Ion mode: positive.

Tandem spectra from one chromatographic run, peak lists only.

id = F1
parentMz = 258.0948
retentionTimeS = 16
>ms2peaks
m/z: 98.9761 | intensity: 0.053
m/z: 112.9912 | intensity: 0.150
m/z: 115.0266 | intensity: 0.049
m/z: 131.0018 | intensity: 1.000
m/z: 149.0120 | intensity: 0.361
m/z: 157.0346 | intensity: 0.053
m/z: 166.9765 | intensity: 0.045
m/z: 168.1142 | intensity: 0.143
m/z: 168.9732 | intensity: 0.050
m/z: 184.9859 | intensity: 0.052
END

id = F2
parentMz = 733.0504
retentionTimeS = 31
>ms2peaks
m/z: 115.0370 | intensity: 0.365
m/z: 131.0017 | intensity: 0.434
m/z: 149.0096 | intensity: 0.168
m/z: 377.0189 | intensity: 0.344
m/z: 481.1757 | intensity: 0.098
m/z: 602.0414 | intensity: 0.115
m/z: 622.0239 | intensity: 1.000
m/z: 623.0288 | intensity: 0.138
m/z: 644.0060 | intensity: 0.990
m/z: 645.0266 | intensity: 0.093
END

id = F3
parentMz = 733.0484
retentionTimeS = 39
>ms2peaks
m/z: 115.0359 | intensity: 0.069
m/z: 131.0024 | intensity: 0.268
m/z: 149.0115 | intensity: 0.104
m/z: 377.0165 | intensity: 0.183
m/z: 602.0159 | intensity: 0.060
m/z: 622.0299 | intensity: 0.603
m/z: 623.0258 | intensity: 0.096
m/z: 644.0095 | intensity: 1.000
m/z: 645.0108 | intensity: 0.103
END

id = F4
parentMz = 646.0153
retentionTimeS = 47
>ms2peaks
m/z: 423.1554 | intensity: 0.035
m/z: 643.2368 | intensity: 0.168
m/z: 644.0097 | intensity: 1.000
m/z: 644.2475 | intensity: 0.073
m/z: 646.0142 | intensity: 0.069
END

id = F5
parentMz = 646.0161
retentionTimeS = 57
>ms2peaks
m/z: 423.1520 | intensity: 0.041
m/z: 643.2408 | intensity: 0.300
m/z: 644.0107 | intensity: 1.000
m/z: 644.2325 | intensity: 0.083
END

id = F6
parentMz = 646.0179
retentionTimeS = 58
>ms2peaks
m/z: 423.1461 | intensity: 0.038
m/z: 643.2397 | intensity: 0.247
m/z: 644.0118 | intensity: 1.000
m/z: 644.2487 | intensity: 0.100
m/z: 646.0140 | intensity: 0.043
END

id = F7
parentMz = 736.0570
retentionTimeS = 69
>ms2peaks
m/z: 115.0366 | intensity: 0.195
m/z: 131.0021 | intensity: 0.575
m/z: 149.0152 | intensity: 0.088
m/z: 377.0194 | intensity: 0.140
m/z: 602.0170 | intensity: 0.118
m/z: 622.0249 | intensity: 0.755
m/z: 623.0287 | intensity: 0.113
m/z: 644.0098 | intensity: 1.000
m/z: 645.0093 | intensity: 0.150
END

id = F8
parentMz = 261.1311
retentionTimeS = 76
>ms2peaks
m/z: 86.0966 | intensity: 0.036
m/z: 131.0011 | intensity: 0.448
m/z: 149.0105 | intensity: 0.056
m/z: 151.0077 | intensity: 0.037
m/z: 261.1310 | intensity: 1.000
END

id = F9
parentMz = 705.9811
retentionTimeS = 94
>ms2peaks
m/z: 602.0240 | intensity: 0.119
m/z: 622.0306 | intensity: 0.071
m/z: 644.0112 | intensity: 1.000
m/z: 645.0071 | intensity: 0.089
m/z: 646.0081 | intensity: 0.051
m/z: 685.9636 | intensity: 0.045
m/z: 705.9760 | intensity: 0.249
END

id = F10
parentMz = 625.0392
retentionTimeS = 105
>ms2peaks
m/z: 393.9703 | intensity: 0.020
m/z: 413.9776 | intensity: 0.016
m/z: 455.9875 | intensity: 0.020
m/z: 475.9942 | intensity: 0.023
m/z: 477.9895 | intensity: 0.040
m/z: 540.0057 | intensity: 0.108
m/z: 541.0090 | intensity: 0.015
m/z: 558.0162 | intensity: 0.036
m/z: 622.0286 | intensity: 1.000
m/z: 623.0312 | intensity: 0.173
END

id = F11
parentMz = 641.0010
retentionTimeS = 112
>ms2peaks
m/z: 337.5017 | intensity: 0.215
m/z: 602.0219 | intensity: 1.000
m/z: 603.0280 | intensity: 0.235
END

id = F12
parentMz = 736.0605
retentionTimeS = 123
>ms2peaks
m/z: 115.0387 | intensity: 0.058
m/z: 131.0014 | intensity: 0.273
m/z: 149.0121 | intensity: 0.071
m/z: 377.0164 | intensity: 0.231
m/z: 386.0218 | intensity: 0.055
m/z: 602.0215 | intensity: 0.050
m/z: 622.0306 | intensity: 0.472
m/z: 640.9849 | intensity: 0.047
m/z: 644.0105 | intensity: 1.000
m/z: 645.0240 | intensity: 0.143
END

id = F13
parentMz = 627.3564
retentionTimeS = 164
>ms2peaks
m/z: 120.0822 | intensity: 0.030
m/z: 411.1142 | intensity: 0.030
m/z: 542.0129 | intensity: 0.084
m/z: 560.0189 | intensity: 0.035
m/z: 622.0328 | intensity: 0.030
m/z: 623.0261 | intensity: 0.032
m/z: 624.0342 | intensity: 0.774
m/z: 625.0352 | intensity: 0.174
m/z: 625.2941 | intensity: 0.030
m/z: 627.3568 | intensity: 1.000
END

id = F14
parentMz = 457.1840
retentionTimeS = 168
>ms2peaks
m/z: 137.0592 | intensity: 0.108
m/z: 151.0376 | intensity: 0.091
m/z: 271.0991 | intensity: 0.103
m/z: 294.0882 | intensity: 0.089
m/z: 343.1560 | intensity: 0.488
m/z: 344.1593 | intensity: 0.173
m/z: 365.1353 | intensity: 0.645
m/z: 366.1386 | intensity: 0.155
m/z: 367.1510 | intensity: 0.079
m/z: 457.1851 | intensity: 1.000
END

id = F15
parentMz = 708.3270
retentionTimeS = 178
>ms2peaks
m/z: 151.0391 | intensity: 0.267
m/z: 396.1816 | intensity: 0.391
m/z: 397.1848 | intensity: 0.103
m/z: 410.1951 | intensity: 0.111
m/z: 467.2555 | intensity: 0.153
m/z: 611.2736 | intensity: 0.132
m/z: 613.2911 | intensity: 1.000
m/z: 614.2946 | intensity: 0.382
m/z: 615.2975 | intensity: 0.078
m/z: 708.3268 | intensity: 0.646
END

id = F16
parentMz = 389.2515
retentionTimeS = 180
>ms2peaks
m/z: 131.0494 | intensity: 0.117
m/z: 150.0683 | intensity: 0.613
m/z: 151.0394 | intensity: 0.737
m/z: 151.0743 | intensity: 0.113
m/z: 161.0601 | intensity: 0.163
m/z: 163.0741 | intensity: 0.154
m/z: 178.0624 | intensity: 0.439
m/z: 181.0861 | intensity: 0.138
m/z: 284.1054 | intensity: 0.117
m/z: 389.2509 | intensity: 1.000
END

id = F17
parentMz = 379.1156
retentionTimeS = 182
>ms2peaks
m/z: 102.0915 | intensity: 0.182
m/z: 123.1168 | intensity: 0.141
m/z: 128.1079 | intensity: 0.059
m/z: 131.0015 | intensity: 0.120
m/z: 145.0521 | intensity: 0.056
m/z: 151.0381 | intensity: 0.084
m/z: 173.0506 | intensity: 0.059
m/z: 202.1071 | intensity: 0.093
m/z: 259.0955 | intensity: 0.060
m/z: 379.1130 | intensity: 1.000
END

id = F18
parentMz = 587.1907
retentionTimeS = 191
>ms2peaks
m/z: 137.0606 | intensity: 0.217
m/z: 151.0390 | intensity: 1.000
m/z: 175.0394 | intensity: 0.271
m/z: 231.0657 | intensity: 0.160
m/z: 283.0980 | intensity: 0.123
m/z: 297.1139 | intensity: 0.106
m/z: 339.0905 | intensity: 0.161
m/z: 417.1314 | intensity: 0.158
m/z: 558.0171 | intensity: 0.144
m/z: 587.1916 | intensity: 0.144
END

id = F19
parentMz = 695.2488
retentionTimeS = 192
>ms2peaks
m/z: 125.0591 | intensity: 0.032
m/z: 137.0598 | intensity: 0.202
m/z: 151.0389 | intensity: 1.000
m/z: 152.0425 | intensity: 0.083
m/z: 193.0494 | intensity: 0.035
m/z: 211.0605 | intensity: 0.039
m/z: 259.0970 | intensity: 0.104
m/z: 277.0847 | intensity: 0.043
m/z: 307.0964 | intensity: 0.040
m/z: 309.1140 | intensity: 0.062
END

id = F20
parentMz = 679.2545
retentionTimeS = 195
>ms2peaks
m/z: 137.0594 | intensity: 0.287
m/z: 151.0394 | intensity: 1.000
m/z: 205.0875 | intensity: 0.141
m/z: 283.0960 | intensity: 0.092
m/z: 307.0941 | intensity: 0.122
m/z: 308.1042 | intensity: 0.191
m/z: 326.1166 | intensity: 0.179
m/z: 339.1181 | intensity: 0.232
m/z: 341.1383 | intensity: 0.080
m/z: 369.1329 | intensity: 0.122
END

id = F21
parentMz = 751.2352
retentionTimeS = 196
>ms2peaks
m/z: 133.0871 | intensity: 0.123
m/z: 151.0382 | intensity: 0.152
m/z: 227.0691 | intensity: 0.171
m/z: 379.1170 | intensity: 0.549
m/z: 380.1160 | intensity: 0.107
m/z: 395.1121 | intensity: 1.000
m/z: 396.1156 | intensity: 0.226
m/z: 604.3069 | intensity: 0.133
m/z: 749.2178 | intensity: 0.150
m/z: 751.2394 | intensity: 0.298
END

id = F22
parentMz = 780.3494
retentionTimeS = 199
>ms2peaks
m/z: 147.0421 | intensity: 0.143
m/z: 151.0410 | intensity: 0.166
m/z: 208.0982 | intensity: 0.362
m/z: 410.2025 | intensity: 0.059
m/z: 616.2975 | intensity: 0.186
m/z: 632.2967 | intensity: 0.069
m/z: 634.3116 | intensity: 1.000
m/z: 635.3163 | intensity: 0.408
m/z: 636.3171 | intensity: 0.109
m/z: 780.3467 | intensity: 0.094
END

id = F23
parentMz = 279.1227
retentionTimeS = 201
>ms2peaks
m/z: 145.0655 | intensity: 0.271
m/z: 151.0390 | intensity: 1.000
m/z: 159.0817 | intensity: 0.124
m/z: 167.0731 | intensity: 0.126
m/z: 173.0589 | intensity: 0.301
m/z: 177.0910 | intensity: 0.133
m/z: 187.0733 | intensity: 0.101
m/z: 190.0622 | intensity: 0.376
m/z: 205.0868 | intensity: 0.546
m/z: 233.0796 | intensity: 0.780
END

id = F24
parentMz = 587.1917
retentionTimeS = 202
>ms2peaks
m/z: 151.0392 | intensity: 1.000
m/z: 152.0428 | intensity: 0.103
m/z: 195.0806 | intensity: 0.053
m/z: 223.0757 | intensity: 0.039
m/z: 227.1064 | intensity: 0.041
m/z: 255.1019 | intensity: 0.228
m/z: 256.1062 | intensity: 0.045
m/z: 283.0965 | intensity: 0.240
m/z: 284.0992 | intensity: 0.048
m/z: 407.1492 | intensity: 0.109
END

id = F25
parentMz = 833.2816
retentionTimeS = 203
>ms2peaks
m/z: 137.0609 | intensity: 0.033
m/z: 151.0391 | intensity: 1.000
m/z: 152.0425 | intensity: 0.077
m/z: 153.0538 | intensity: 0.147
m/z: 259.0977 | intensity: 0.078
m/z: 325.1055 | intensity: 0.047
m/z: 555.1705 | intensity: 0.030
m/z: 663.2155 | intensity: 0.031
m/z: 681.2405 | intensity: 0.126
m/z: 682.2365 | intensity: 0.061
END

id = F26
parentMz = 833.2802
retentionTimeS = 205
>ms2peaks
m/z: 137.0586 | intensity: 0.052
m/z: 151.0394 | intensity: 1.000
m/z: 152.0423 | intensity: 0.143
m/z: 153.0560 | intensity: 0.096
m/z: 154.0568 | intensity: 0.041
m/z: 259.0964 | intensity: 0.078
m/z: 327.0866 | intensity: 0.051
m/z: 339.1266 | intensity: 0.057
m/z: 681.2298 | intensity: 0.177
m/z: 682.2375 | intensity: 0.095
END

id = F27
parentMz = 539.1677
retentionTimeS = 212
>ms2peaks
m/z: 137.0598 | intensity: 0.196
m/z: 151.0391 | intensity: 1.000
m/z: 191.0700 | intensity: 0.421
m/z: 317.1168 | intensity: 0.234
m/z: 321.1136 | intensity: 0.283
m/z: 333.1124 | intensity: 0.181
m/z: 335.1269 | intensity: 0.132
m/z: 347.1280 | intensity: 0.167
m/z: 349.1418 | intensity: 0.167
m/z: 539.1682 | intensity: 0.689
END

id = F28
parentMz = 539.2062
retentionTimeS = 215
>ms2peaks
m/z: 137.0598 | intensity: 0.808
m/z: 151.0391 | intensity: 1.000
m/z: 175.0748 | intensity: 0.362
m/z: 191.0707 | intensity: 0.634
m/z: 317.1174 | intensity: 0.363
m/z: 321.1116 | intensity: 0.463
m/z: 333.1126 | intensity: 0.302
m/z: 335.1285 | intensity: 0.305
m/z: 347.1280 | intensity: 0.357
m/z: 349.1427 | intensity: 0.256
END

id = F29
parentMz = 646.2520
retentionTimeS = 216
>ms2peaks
m/z: 137.0597 | intensity: 0.168
m/z: 187.0751 | intensity: 0.162
m/z: 201.0913 | intensity: 0.177
m/z: 297.1124 | intensity: 1.000
m/z: 298.1158 | intensity: 0.194
m/z: 299.1252 | intensity: 0.070
m/z: 321.1122 | intensity: 0.130
m/z: 333.1124 | intensity: 0.126
m/z: 335.1275 | intensity: 0.186
m/z: 521.1956 | intensity: 0.073
END

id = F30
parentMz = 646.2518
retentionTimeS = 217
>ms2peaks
m/z: 137.0597 | intensity: 0.182
m/z: 187.0751 | intensity: 0.143
m/z: 201.0914 | intensity: 0.151
m/z: 297.1125 | intensity: 1.000
m/z: 298.1158 | intensity: 0.188
m/z: 299.1245 | intensity: 0.065
m/z: 321.1128 | intensity: 0.152
m/z: 333.1129 | intensity: 0.110
m/z: 335.1272 | intensity: 0.213
m/z: 347.1285 | intensity: 0.065
END

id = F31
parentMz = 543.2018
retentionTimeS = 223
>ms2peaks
m/z: 137.0584 | intensity: 0.226
m/z: 151.0394 | intensity: 1.000
m/z: 191.0694 | intensity: 0.190
m/z: 277.0025 | intensity: 0.144
m/z: 279.0020 | intensity: 0.301
m/z: 280.9969 | intensity: 0.139
m/z: 317.1156 | intensity: 0.135
m/z: 318.1211 | intensity: 0.137
m/z: 350.1460 | intensity: 0.121
m/z: 417.1338 | intensity: 0.245
END

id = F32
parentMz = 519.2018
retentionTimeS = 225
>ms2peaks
m/z: 137.0608 | intensity: 0.114
m/z: 151.0401 | intensity: 0.223
m/z: 173.0624 | intensity: 0.067
m/z: 190.0642 | intensity: 0.065
m/z: 205.0865 | intensity: 0.133
m/z: 233.0807 | intensity: 1.000
m/z: 234.0844 | intensity: 0.211
m/z: 349.1434 | intensity: 0.091
m/z: 473.1937 | intensity: 0.229
m/z: 474.2011 | intensity: 0.113
END

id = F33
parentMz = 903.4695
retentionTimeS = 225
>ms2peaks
m/z: 137.0589 | intensity: 0.013
m/z: 151.0381 | intensity: 0.065
m/z: 623.0309 | intensity: 0.009
m/z: 900.4796 | intensity: 0.009
m/z: 901.2880 | intensity: 0.013
m/z: 901.3738 | intensity: 0.008
m/z: 901.4552 | intensity: 0.020
m/z: 903.4730 | intensity: 1.000
END

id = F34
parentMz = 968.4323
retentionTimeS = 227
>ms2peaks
m/z: 147.0442 | intensity: 0.063
m/z: 151.0396 | intensity: 0.049
m/z: 396.1808 | intensity: 0.207
m/z: 397.1868 | intensity: 0.058
m/z: 820.3798 | intensity: 0.096
m/z: 821.3802 | intensity: 0.074
m/z: 822.3984 | intensity: 1.000
m/z: 823.3988 | intensity: 0.450
m/z: 824.4011 | intensity: 0.170
m/z: 968.4321 | intensity: 0.211
END

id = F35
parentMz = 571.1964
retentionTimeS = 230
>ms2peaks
m/z: 137.0603 | intensity: 0.844
m/z: 151.0392 | intensity: 1.000
m/z: 175.0394 | intensity: 0.127
m/z: 199.0748 | intensity: 0.187
m/z: 362.1151 | intensity: 0.185
m/z: 401.1376 | intensity: 0.139
m/z: 525.1932 | intensity: 0.233
m/z: 526.1928 | intensity: 0.121
m/z: 569.1838 | intensity: 0.133
m/z: 571.1894 | intensity: 0.236
END

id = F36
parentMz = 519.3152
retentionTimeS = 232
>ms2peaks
m/z: 151.0415 | intensity: 0.032
m/z: 151.0787 | intensity: 0.029
m/z: 395.2287 | intensity: 0.039
m/z: 413.2366 | intensity: 0.132
m/z: 414.2403 | intensity: 0.050
m/z: 431.2445 | intensity: 0.110
m/z: 432.2522 | intensity: 0.033
m/z: 449.2587 | intensity: 0.044
m/z: 483.3938 | intensity: 0.038
m/z: 519.3149 | intensity: 1.000
END

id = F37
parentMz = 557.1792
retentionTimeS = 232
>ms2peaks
m/z: 151.0370 | intensity: 0.135
m/z: 171.1376 | intensity: 0.461
m/z: 347.1236 | intensity: 0.065
m/z: 395.2295 | intensity: 0.066
m/z: 413.2402 | intensity: 0.110
m/z: 415.2844 | intensity: 0.116
m/z: 431.2426 | intensity: 0.107
m/z: 437.2712 | intensity: 0.086
m/z: 523.2903 | intensity: 0.208
m/z: 557.1807 | intensity: 1.000
END

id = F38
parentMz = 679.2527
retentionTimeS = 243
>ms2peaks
m/z: 137.0593 | intensity: 0.299
m/z: 151.0390 | intensity: 1.000
m/z: 152.0433 | intensity: 0.126
m/z: 293.0805 | intensity: 0.130
m/z: 297.1168 | intensity: 0.128
m/z: 325.1076 | intensity: 0.210
m/z: 339.1223 | intensity: 0.125
m/z: 351.1219 | intensity: 0.100
m/z: 437.1938 | intensity: 0.462
m/z: 677.2346 | intensity: 0.279
END

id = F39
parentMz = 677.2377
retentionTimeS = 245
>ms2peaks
m/z: 137.0599 | intensity: 0.292
m/z: 151.0389 | intensity: 1.000
m/z: 189.0555 | intensity: 0.110
m/z: 293.0811 | intensity: 0.358
m/z: 319.0967 | intensity: 0.217
m/z: 325.1068 | intensity: 0.496
m/z: 351.1223 | intensity: 0.179
m/z: 437.1952 | intensity: 0.139
m/z: 526.1989 | intensity: 0.285
m/z: 677.2363 | intensity: 0.206
END

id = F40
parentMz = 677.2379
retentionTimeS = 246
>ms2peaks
m/z: 137.0601 | intensity: 0.449
m/z: 151.0391 | intensity: 1.000
m/z: 293.0810 | intensity: 0.634
m/z: 319.0970 | intensity: 0.359
m/z: 325.1072 | intensity: 0.686
m/z: 337.1425 | intensity: 0.353
m/z: 364.1306 | intensity: 0.327
m/z: 526.1995 | intensity: 0.487
m/z: 527.2006 | intensity: 0.296
m/z: 677.2361 | intensity: 0.394
END

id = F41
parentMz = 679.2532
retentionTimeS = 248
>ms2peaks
m/z: 137.0596 | intensity: 0.690
m/z: 151.0391 | intensity: 1.000
m/z: 293.0797 | intensity: 0.279
m/z: 297.1138 | intensity: 0.310
m/z: 325.1078 | intensity: 0.408
m/z: 337.1423 | intensity: 0.426
m/z: 364.1305 | intensity: 0.961
m/z: 365.1355 | intensity: 0.274
m/z: 526.1979 | intensity: 0.367
m/z: 527.2053 | intensity: 0.403
END

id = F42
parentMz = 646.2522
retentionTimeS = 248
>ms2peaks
m/z: 137.0594 | intensity: 0.484
m/z: 175.0752 | intensity: 0.191
m/z: 187.0756 | intensity: 0.480
m/z: 201.0926 | intensity: 0.433
m/z: 297.1119 | intensity: 1.000
m/z: 298.1181 | intensity: 0.197
m/z: 321.1129 | intensity: 0.225
m/z: 333.1133 | intensity: 0.392
m/z: 335.1290 | intensity: 0.426
m/z: 347.1286 | intensity: 0.209
END

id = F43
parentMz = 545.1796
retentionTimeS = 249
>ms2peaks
m/z: 137.0634 | intensity: 0.121
m/z: 151.0393 | intensity: 1.000
m/z: 152.0416 | intensity: 0.134
m/z: 241.0846 | intensity: 0.065
m/z: 333.1114 | intensity: 0.085
m/z: 363.1240 | intensity: 0.058
m/z: 364.1325 | intensity: 0.212
m/z: 365.1382 | intensity: 0.088
m/z: 367.1230 | intensity: 0.069
m/z: 385.1268 | intensity: 0.130
END

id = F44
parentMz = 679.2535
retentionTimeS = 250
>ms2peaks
m/z: 137.0600 | intensity: 0.627
m/z: 151.0392 | intensity: 0.822
m/z: 153.0542 | intensity: 0.200
m/z: 297.1122 | intensity: 0.256
m/z: 325.1076 | intensity: 0.230
m/z: 351.1570 | intensity: 0.538
m/z: 364.1310 | intensity: 1.000
m/z: 365.1347 | intensity: 0.267
m/z: 526.1993 | intensity: 0.287
m/z: 527.2054 | intensity: 0.462
END

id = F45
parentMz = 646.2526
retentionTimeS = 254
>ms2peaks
m/z: 137.0595 | intensity: 0.289
m/z: 187.0754 | intensity: 0.374
m/z: 201.0916 | intensity: 0.413
m/z: 297.1127 | intensity: 1.000
m/z: 298.1156 | intensity: 0.172
m/z: 299.1251 | intensity: 0.110
m/z: 321.1133 | intensity: 0.210
m/z: 333.1129 | intensity: 0.242
m/z: 335.1277 | intensity: 0.215
m/z: 521.1924 | intensity: 0.107
END

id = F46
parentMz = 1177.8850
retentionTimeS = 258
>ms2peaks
m/z: 339.2694 | intensity: 0.059
m/z: 357.2792 | intensity: 1.000
m/z: 358.2824 | intensity: 0.262
m/z: 359.2851 | intensity: 0.028
m/z: 375.2896 | intensity: 0.151
m/z: 376.2926 | intensity: 0.045
m/z: 393.2999 | intensity: 0.017
m/z: 767.5811 | intensity: 0.017
m/z: 785.5916 | intensity: 0.100
m/z: 786.5955 | intensity: 0.050
END

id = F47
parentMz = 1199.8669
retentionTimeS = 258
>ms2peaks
m/z: 413.2676 | intensity: 0.167
m/z: 414.2702 | intensity: 0.042
m/z: 415.2827 | intensity: 1.000
m/z: 416.2856 | intensity: 0.266
m/z: 417.2876 | intensity: 0.039
m/z: 433.2948 | intensity: 0.069
m/z: 434.2972 | intensity: 0.019
m/z: 807.5737 | intensity: 0.146
m/z: 808.5768 | intensity: 0.072
m/z: 809.5827 | intensity: 0.020
END

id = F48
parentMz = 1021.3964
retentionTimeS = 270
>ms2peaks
m/z: 137.0610 | intensity: 0.225
m/z: 151.0398 | intensity: 1.000
m/z: 205.1222 | intensity: 0.113
m/z: 259.0963 | intensity: 0.132
m/z: 337.1376 | intensity: 0.151
m/z: 339.1220 | intensity: 0.139
m/z: 359.1257 | intensity: 0.096
m/z: 497.1604 | intensity: 0.292
m/z: 498.1601 | intensity: 0.113
m/z: 869.3614 | intensity: 0.090
END

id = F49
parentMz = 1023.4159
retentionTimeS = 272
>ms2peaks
m/z: 137.0605 | intensity: 0.088
m/z: 151.0388 | intensity: 1.000
m/z: 205.1219 | intensity: 0.151
m/z: 259.0974 | intensity: 0.144
m/z: 363.1588 | intensity: 0.125
m/z: 483.1854 | intensity: 0.092
m/z: 497.1582 | intensity: 0.412
m/z: 498.1567 | intensity: 0.091
m/z: 515.1682 | intensity: 0.057
m/z: 871.3618 | intensity: 0.072
END

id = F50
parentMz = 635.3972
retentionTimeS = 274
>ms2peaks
m/z: 635.3967 | intensity: 1.000
END

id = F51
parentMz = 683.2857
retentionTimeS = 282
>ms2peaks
m/z: 135.0433 | intensity: 0.069
m/z: 137.0599 | intensity: 0.211
m/z: 151.0385 | intensity: 0.349
m/z: 175.1128 | intensity: 0.087
m/z: 293.0784 | intensity: 0.149
m/z: 311.1659 | intensity: 0.087
m/z: 321.0777 | intensity: 1.000
m/z: 322.0823 | intensity: 0.242
m/z: 353.1033 | intensity: 0.640
m/z: 354.1045 | intensity: 0.087
END

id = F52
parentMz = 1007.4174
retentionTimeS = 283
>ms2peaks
m/z: 137.0585 | intensity: 0.311
m/z: 138.0638 | intensity: 0.086
m/z: 151.0396 | intensity: 1.000
m/z: 151.0758 | intensity: 0.141
m/z: 152.0419 | intensity: 0.105
m/z: 205.1232 | intensity: 0.085
m/z: 259.0945 | intensity: 0.127
m/z: 347.1258 | intensity: 0.102
m/z: 483.1803 | intensity: 0.324
m/z: 484.1805 | intensity: 0.258
END

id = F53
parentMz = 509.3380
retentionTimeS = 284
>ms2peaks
m/z: 137.0603 | intensity: 0.216
m/z: 177.0914 | intensity: 0.083
m/z: 203.1072 | intensity: 0.122
m/z: 221.1171 | intensity: 0.081
m/z: 328.1875 | intensity: 0.088
m/z: 383.2464 | intensity: 0.211
m/z: 384.2535 | intensity: 1.000
m/z: 385.2563 | intensity: 0.244
m/z: 507.3210 | intensity: 0.082
m/z: 509.3353 | intensity: 0.165
END

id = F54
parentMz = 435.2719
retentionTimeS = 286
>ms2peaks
m/z: 111.0437 | intensity: 0.023
m/z: 156.0801 | intensity: 0.024
m/z: 171.0639 | intensity: 0.026
m/z: 173.0780 | intensity: 0.024
m/z: 215.0890 | intensity: 1.000
m/z: 216.0916 | intensity: 0.088
m/z: 217.1030 | intensity: 0.087
m/z: 218.1107 | intensity: 0.019
m/z: 379.2122 | intensity: 0.022
m/z: 435.2719 | intensity: 0.442
END

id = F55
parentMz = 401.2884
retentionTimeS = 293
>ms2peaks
m/z: 115.9616 | intensity: 0.167
m/z: 117.9592 | intensity: 0.122
m/z: 126.9663 | intensity: 0.053
m/z: 133.9730 | intensity: 0.035
m/z: 159.9689 | intensity: 0.030
m/z: 186.9635 | intensity: 0.025
m/z: 247.9337 | intensity: 0.034
m/z: 331.9554 | intensity: 0.038
m/z: 397.9636 | intensity: 0.027
m/z: 401.2880 | intensity: 1.000
END

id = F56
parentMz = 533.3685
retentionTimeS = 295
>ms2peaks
m/z: 533.3659 | intensity: 1.000
END

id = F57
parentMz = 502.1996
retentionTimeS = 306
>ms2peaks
m/z: 137.0599 | intensity: 0.103
m/z: 151.0386 | intensity: 0.138
m/z: 151.0782 | intensity: 0.119
m/z: 156.0119 | intensity: 0.126
m/z: 219.1742 | intensity: 0.574
m/z: 220.1759 | intensity: 0.168
m/z: 340.1294 | intensity: 0.130
m/z: 364.1289 | intensity: 0.112
m/z: 487.1700 | intensity: 0.117
m/z: 502.1983 | intensity: 1.000
END

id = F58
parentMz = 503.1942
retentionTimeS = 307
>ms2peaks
m/z: 137.0591 | intensity: 0.089
m/z: 156.0110 | intensity: 0.243
m/z: 203.1445 | intensity: 0.088
m/z: 217.1559 | intensity: 0.062
m/z: 219.1747 | intensity: 1.000
m/z: 220.1803 | intensity: 0.216
m/z: 285.0178 | intensity: 0.109
m/z: 287.0176 | intensity: 0.074
m/z: 374.1785 | intensity: 0.082
m/z: 397.2405 | intensity: 0.067
END

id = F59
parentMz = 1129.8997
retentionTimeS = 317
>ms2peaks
m/z: 149.1324 | intensity: 0.028
m/z: 169.1227 | intensity: 0.027
m/z: 195.1386 | intensity: 0.031
m/z: 209.1535 | intensity: 0.026
m/z: 323.2744 | intensity: 0.045
m/z: 341.2844 | intensity: 0.137
m/z: 342.2877 | intensity: 0.036
m/z: 359.2949 | intensity: 1.000
m/z: 360.2984 | intensity: 0.268
m/z: 361.3016 | intensity: 0.033
END

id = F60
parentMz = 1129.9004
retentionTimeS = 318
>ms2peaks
m/z: 149.1326 | intensity: 0.036
m/z: 163.1477 | intensity: 0.038
m/z: 195.1389 | intensity: 0.036
m/z: 249.1860 | intensity: 0.042
m/z: 323.2730 | intensity: 0.057
m/z: 341.2845 | intensity: 0.139
m/z: 342.2883 | intensity: 0.043
m/z: 359.2952 | intensity: 1.000
m/z: 360.2978 | intensity: 0.250
m/z: 361.3007 | intensity: 0.034
END
